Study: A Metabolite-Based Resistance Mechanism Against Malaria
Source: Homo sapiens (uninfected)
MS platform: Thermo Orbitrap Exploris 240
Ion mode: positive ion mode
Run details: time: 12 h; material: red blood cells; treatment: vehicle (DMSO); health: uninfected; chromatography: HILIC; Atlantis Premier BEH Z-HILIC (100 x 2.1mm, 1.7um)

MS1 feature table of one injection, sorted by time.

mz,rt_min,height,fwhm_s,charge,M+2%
241.1480,6.80,1.2e5,10,-,-
619.1627,6.80,8.7e4,17,-,-
168.0686,6.81,2.2e5,24,-,-
148.0966,6.81,1.2e5,11,-,-
243.1613,6.81,8.8e4,52,-,-
708.5104,6.83,7.3e4,24,1,-
194.1383,6.84,4.3e5,4,-,-
160.0918,6.84,9.3e4,6,-,-
194.1172,6.87,3.6e5,6,-,-
185.9831,6.87,3.4e5,34,1,-
276.1550,6.87,2.6e5,14,-,-
166.0859,6.87,8.2e4,10,-,-
447.3421,6.87,6.1e4,10,-,-
119.0894,6.89,6.1e5,8,1,-
146.1650,6.89,5.2e5,14,-,-
182.1173,6.89,1.9e5,8,1,-
76.0940,6.90,5.4e5,11,-,-
194.1384,6.90,5.3e5,4,-,-
588.2113,6.90,1.1e5,15,1,-
220.0110,6.90,6.7e4,7,-,-
733.2543,6.90,6.4e4,7,1,-
162.1122,6.92,4.3e5,8,-,-
160.0923,6.92,1.5e5,11,-,-
160.1019,6.92,1.3e5,8,-,-
104.0704,6.92,1.3e5,15,-,-
73.0840,6.92,1.2e5,10,-,-
122.0995,6.92,1.1e5,9,-,-
118.0832,6.92,9.9e4,6,-,-
118.0886,6.92,8.6e4,9,-,-
167.0126,6.92,6.1e4,68,-,-
244.1111,6.93,5.7e5,19,1,6
230.1132,6.93,1.7e5,10,1,-
200.1214,6.93,8.6e4,15,-,-
146.1174,6.95,4.2e5,13,-,-
130.1588,6.95,3.1e5,8,-,-
186.9807,6.95,1.3e5,90,-,-
219.1449,6.95,1.1e5,12,-,-
190.9791,6.95,7.6e4,67,-,-
204.1338,6.97,5.6e5,13,1,3
88.0755,6.97,4.4e5,25,1,-
172.1329,6.97,3.0e5,6,-,-
121.0871,6.97,2.5e5,3,-,-
115.1228,6.97,2.2e5,33,-,-
204.1034,6.97,9.9e4,7,-,-
175.1155,6.98,6.1e5,5,-,-
218.1496,6.98,6.0e5,14,1,-
241.0946,6.98,8.4e4,9,-,-
221.0918,6.98,8.1e4,13,-,-
194.1173,7.00,4.7e5,8,-,-
70.0650,7.00,3.5e5,4,-,-
130.1588,7.00,3.4e5,15,-,-
160.0924,7.00,1.6e5,7,-,-
184.1329,7.00,1.4e5,11,-,-
362.2282,7.00,1.3e5,5,-,-
161.0938,7.00,9.0e4,6,-,-
146.0810,7.01,2.3e5,6,-,-
225.1206,7.01,1.5e5,7,1,-
185.1282,7.01,1.2e5,7,-,-
100.0755,7.01,1.0e5,7,-,-
188.1278,7.03,4.9e5,10,-,-
203.1428,7.04,2.1e5,8,-,-
203.1462,7.04,1.8e5,6,-,-
132.1017,7.06,5.7e5,27,-,-
106.0861,7.06,1.1e5,22,-,-
175.1438,7.07,4.0e5,9,1,-
203.2227,7.09,6.1e5,5,-,-
196.0941,7.09,1.6e5,7,-,-
212.0680,7.09,8.6e4,8,-,-
160.0342,7.09,7.5e4,11,-,-
146.0809,7.10,3.9e5,8,1,-
158.0922,7.10,1.7e5,9,-,-
237.0867,7.10,8.3e4,15,-,-
175.1092,7.10,8.0e4,8,-,-
731.2388,7.10,7.1e4,8,-,-
263.1363,7.10,6.0e4,12,-,-
511.8373,7.12,4.0e5,3,-,-
535.8373,7.12,3.3e5,6,-,-
303.8833,7.12,2.8e5,6,-,-
492.8156,7.12,2.7e5,6,-,-
487.8375,7.12,1.9e5,6,-,-
375.3211,7.12,1.1e5,22,-,-
260.9927,7.12,1.1e5,6,-,-
186.9559,7.12,6.6e4,7,-,-
114.0660,7.14,2.0e5,63,-,-
117.0674,7.14,1.3e5,8,-,-
174.1082,7.14,1.1e5,4,-,-
261.1304,7.14,6.9e4,29,-,-
74.0784,7.15,4.3e5,9,-,-
120.0838,7.15,2.9e5,7,-,-
139.1228,7.15,2.9e5,28,-,-
284.2063,7.15,1.2e5,70,-,-
212.1060,7.15,6.5e4,6,-,-
185.9831,7.17,2.2e5,29,1,-
174.1150,7.17,2.0e5,5,-,-
601.3180,7.17,1.5e5,6,1,-
278.1165,7.17,1.1e5,11,-,-
64.0156,7.18,1.7e5,31,-,-
170.9696,7.18,9.5e4,12,-,-
228.1590,7.21,8.5e4,14,-,-
72.0806,7.23,3.1e5,9,-,-
